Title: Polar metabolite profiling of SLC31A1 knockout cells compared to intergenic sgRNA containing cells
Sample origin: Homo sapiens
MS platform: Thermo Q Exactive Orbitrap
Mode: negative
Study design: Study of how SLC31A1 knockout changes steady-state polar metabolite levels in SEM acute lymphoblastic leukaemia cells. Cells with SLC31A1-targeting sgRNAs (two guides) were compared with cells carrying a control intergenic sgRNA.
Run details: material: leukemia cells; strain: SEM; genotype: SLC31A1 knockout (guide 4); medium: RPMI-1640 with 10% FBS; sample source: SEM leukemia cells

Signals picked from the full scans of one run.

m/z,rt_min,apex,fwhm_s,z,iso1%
123.009,2.43,2.8e5,7,-,-
169.098,2.43,2.8e5,93,-,-
226.072,2.43,1.7e5,9,-,-
118.904,2.45,1.4e6,12,-,-
178.984,2.45,1.0e6,17,-,-
121.041,2.45,7.1e5,15,-,-
172.991,2.45,4.6e5,8,-,-
162.894,2.45,3.4e5,9,-,-
312.996,2.45,3.1e5,20,-,-
136.017,2.45,2.3e5,9,-,-
199.007,2.45,2.0e5,8,-,-
149.045,2.45,1.8e5,15,-,-
151.040,2.47,5.3e5,10,-,-
149.036,2.47,4.6e5,13,-,-
160.897,2.47,3.4e5,9,-,-
172.025,2.47,3.2e5,10,-,-
350.045,2.47,3.1e5,13,-,-
287.041,2.47,1.9e5,15,-,-
116.907,2.49,1.5e6,9,-,-
122.002,2.49,8.9e5,20,-,-
113.024,2.49,5.5e5,9,-,-
120.901,2.49,4.8e5,9,-,-
222.970,2.49,4.4e5,24,-,-
362.993,2.49,1.9e5,32,-,-
317.052,2.51,5.8e5,16,-,-
136.060,2.51,2.8e5,12,-,-
96.977,2.51,2.0e5,12,-,-
75.009,2.51,1.8e5,20,-,-
242.067,2.53,3.1e5,18,-,-
237.040,2.53,2.2e5,18,-,-
329.052,2.55,4.9e5,17,1,21
91.022,2.55,4.8e5,12,-,-
369.047,2.55,3.2e5,20,-,-
192.998,2.55,2.7e5,12,-,-
195.012,2.55,2.0e5,68,-,-
148.988,2.57,7.5e5,21,-,-
257.981,2.57,2.4e5,9,-,-
192.030,2.57,2.3e5,23,-,-
210.004,2.57,2.1e5,8,-,-
178.976,2.59,2.0e5,29,-,-
178.985,2.60,1.1e6,15,-,-
178.925,2.60,3.3e5,25,-,-
123.008,2.60,3.0e5,28,-,-
327.036,2.60,2.9e5,39,-,-
398.970,2.60,2.4e5,20,-,-
132.987,2.60,2.2e5,82,-,-
138.022,2.60,1.6e5,39,-,-
179.976,2.62,4.0e5,93,-,-
222.993,2.62,3.9e5,18,-,-
229.035,2.62,2.3e5,18,-,-
136.990,2.62,2.1e5,29,-,-
254.067,2.62,2.1e5,23,-,-
162.993,2.64,5.5e5,21,-,-
165.989,2.64,2.7e5,8,-,-
101.024,2.64,2.3e5,23,-,-
89.027,2.64,2.0e5,45,-,-
83.014,2.66,2.0e6,8,-,-
227.020,2.66,2.0e6,10,1,12
353.052,2.66,3.9e5,15,-,-
151.001,2.66,3.3e5,28,-,-
116.014,2.66,2.8e5,79,-,-
435.033,2.66,2.5e5,16,-,-
192.937,2.66,1.6e5,63,-,-
171.999,2.68,1.6e6,5,-,-
129.019,2.68,1.1e6,15,-,-
148.944,2.68,3.0e5,15,-,-
139.007,2.68,2.8e5,15,-,-
85.029,2.68,2.8e5,14,-,-
184.025,2.68,2.7e5,9,-,-
549.969,2.68,2.7e5,22,-,-
179.989,2.70,1.1e6,77,-,-
222.041,2.70,3.7e5,10,-,-
98.025,2.70,2.3e5,9,-,-
223.069,2.70,2.2e5,40,-,-
179.008,2.70,1.8e5,33,-,-
154.998,2.72,1.5e6,8,-,-
197.009,2.72,9.0e5,18,-,-
196.062,2.72,5.6e5,15,-,-
446.997,2.72,4.3e5,74,-,-
133.017,2.72,4.2e5,22,-,-
123.010,2.72,3.9e5,6,-,-
434.070,2.72,3.1e5,58,-,-
147.023,2.72,1.8e5,18,-,-
262.940,2.72,1.7e5,12,-,-
215.020,2.74,9.9e5,9,-,-
322.907,2.74,9.8e5,63,-,-
469.956,2.74,5.2e5,54,-,-
213.041,2.74,4.6e5,12,-,-
446.945,2.74,3.6e5,16,-,-
192.999,2.74,3.1e5,12,-,-
389.986,2.74,1.7e5,9,-,-
220.147,2.74,1.7e5,17,-,-
240.051,2.76,8.0e5,29,1,18
500.920,2.76,2.8e5,58,-,-
508.012,2.76,2.7e5,10,-,-
261.937,2.78,1.5e6,14,-,-
126.012,2.78,1.4e6,13,1,11
549.950,2.78,4.5e5,20,-,-
180.999,2.78,3.6e5,40,-,-
179.005,2.78,3.2e5,33,-,-
